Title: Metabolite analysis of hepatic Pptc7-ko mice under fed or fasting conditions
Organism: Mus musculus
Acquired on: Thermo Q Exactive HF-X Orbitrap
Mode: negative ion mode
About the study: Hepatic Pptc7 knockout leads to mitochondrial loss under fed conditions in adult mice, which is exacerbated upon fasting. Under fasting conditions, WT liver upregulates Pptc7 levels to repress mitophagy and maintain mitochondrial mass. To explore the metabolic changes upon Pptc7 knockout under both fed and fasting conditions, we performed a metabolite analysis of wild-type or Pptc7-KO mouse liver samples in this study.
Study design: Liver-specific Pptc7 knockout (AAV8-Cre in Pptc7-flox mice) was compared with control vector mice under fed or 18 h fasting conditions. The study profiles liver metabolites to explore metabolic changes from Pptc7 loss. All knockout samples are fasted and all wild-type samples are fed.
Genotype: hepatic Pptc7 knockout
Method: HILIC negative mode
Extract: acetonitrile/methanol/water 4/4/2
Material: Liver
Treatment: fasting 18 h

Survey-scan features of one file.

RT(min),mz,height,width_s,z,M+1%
3.63,474.8535,1.1e6,44,1,25
3.63,91.0291,8.5e5,4,-,-
3.63,293.9450,8.3e5,33,-,-
3.63,396.9305,8.1e5,46,-,-
3.63,337.2359,5.2e5,28,-,-
3.64,116.0244,1.6e6,24,-,-
3.65,85.0033,1.6e6,12,-,-
3.65,164.0570,8.3e5,20,-,-
3.65,244.8968,7.9e5,28,-,-
3.66,131.0704,2.3e6,59,-,-
3.66,414.8868,1.0e6,64,-,-
3.66,494.8280,9.2e5,44,-,-
3.66,572.8054,6.6e5,37,-,-
3.66,392.8506,6.2e5,63,1,27
3.67,215.0228,6.6e5,22,-,-
3.69,140.9074,5.1e5,13,-,-
3.73,112.0394,1.3e6,15,-,-
3.74,257.1756,1.5e6,21,1,17
3.77,91.0291,8.4e5,7,-,-
3.78,85.0033,1.6e6,4,-,-
3.81,151.1475,1.0e6,5,-,-
3.81,150.9909,9.5e5,6,-,-
3.83,151.0584,1.0e6,23,-,-
3.84,151.0608,8.7e5,11,-,-
3.85,122.9747,1.8e6,5,-,-
3.85,150.9922,1.1e6,3,-,-
3.86,152.0225,3.2e6,27,-,-
3.86,135.9700,2.1e6,23,-,-
3.86,85.0033,1.8e6,18,-,-
3.86,116.9334,1.3e6,2,-,-
3.86,151.1436,1.2e6,11,-,-
3.86,117.0448,1.1e6,6,1,9
3.86,91.0291,9.1e5,5,-,-
3.87,137.0347,7.2e5,35,-,-
3.91,122.9747,1.7e6,14,-,-
3.92,116.9334,1.4e6,3,-,-
3.92,117.0448,1.2e6,7,-,-
3.92,91.0291,8.5e5,4,-,-
3.93,124.0006,1.6e6,13,-,-
3.95,210.1031,1.1e6,13,-,-
3.96,99.0077,1.2e6,18,-,-
3.98,91.0291,8.4e5,5,-,-
4.01,150.9906,1.1e6,8,-,-
4.01,516.2810,7.0e5,6,-,-
4.02,150.9051,2.6e6,6,-,-
4.02,151.1438,1.8e6,3,-,-
4.02,116.9334,1.3e6,9,-,-
4.02,103.1058,8.9e5,3,-,-
4.05,233.0291,2.7e6,29,1,9
4.05,303.0593,1.3e6,21,-,-
4.05,91.0291,9.1e5,5,-,-
4.05,108.0193,2.6e6,27,1,5
4.05,84.9501,2.6e6,20,-,-
4.05,341.0152,1.0e6,21,-,-
4.06,103.0196,5.5e5,11,-,-
4.08,116.0244,1.5e6,3,-,-
4.08,87.0077,1.1e6,51,-,-
4.08,111.0077,1.1e6,15,-,-
4.08,150.9923,1.0e6,10,-,-
4.08,406.9397,7.0e5,23,-,-
4.08,688.2999,5.6e5,14,1,27
4.09,151.0603,9.6e5,7,-,-
4.09,105.0440,8.4e5,4,-,-
4.10,103.0576,7.4e5,16,-,-
4.11,116.9275,3.0e6,24,-,-
4.12,103.0197,8.2e5,7,-,-
4.13,277.0553,4.8e6,18,1,12
4.15,206.0817,8.4e5,60,1,16
4.16,173.1004,6.3e5,65,-,-
4.18,99.0077,1.8e6,14,-,-
4.19,122.9747,1.4e6,64,-,-
4.20,134.0462,1.3e6,12,-,-
4.20,516.2882,1.0e6,13,-,-
4.23,85.0033,1.8e6,17,-,-
4.23,116.0244,1.7e6,43,-,-
4.23,103.1057,1.3e6,7,-,-
4.23,103.1076,8.3e5,8,-,-
4.24,124.0006,1.7e6,64,-,-
4.28,103.1078,1.2e6,4,-,-
4.28,138.0551,7.0e5,56,-,-
4.29,102.9713,3.1e6,15,1,4
4.29,103.1057,1.7e6,3,-,-
4.29,103.0578,1.3e6,11,-,-
4.30,99.0077,2.2e6,9,-,-
4.30,134.0462,1.3e6,30,-,-
4.30,354.9823,7.6e5,47,-,-
4.31,119.9750,1.7e6,5,-,-
4.31,516.2885,1.2e6,26,-,-
4.31,228.0093,7.4e5,32,2,29
4.31,298.1269,5.7e5,17,-,-
4.34,103.1077,1.4e6,4,-,-
4.35,84.9501,2.5e6,25,-,-
4.36,103.0192,1.2e6,3,-,-
4.36,516.2808,8.9e5,3,-,-
4.36,78.9177,1.4e6,3,-,-
4.38,103.0197,1.5e6,11,-,-
4.41,163.0059,5.8e5,43,-,-
4.42,131.0340,1.2e6,48,-,-
4.43,135.9700,1.9e6,11,-,-
4.43,93.0084,1.2e6,83,-,-
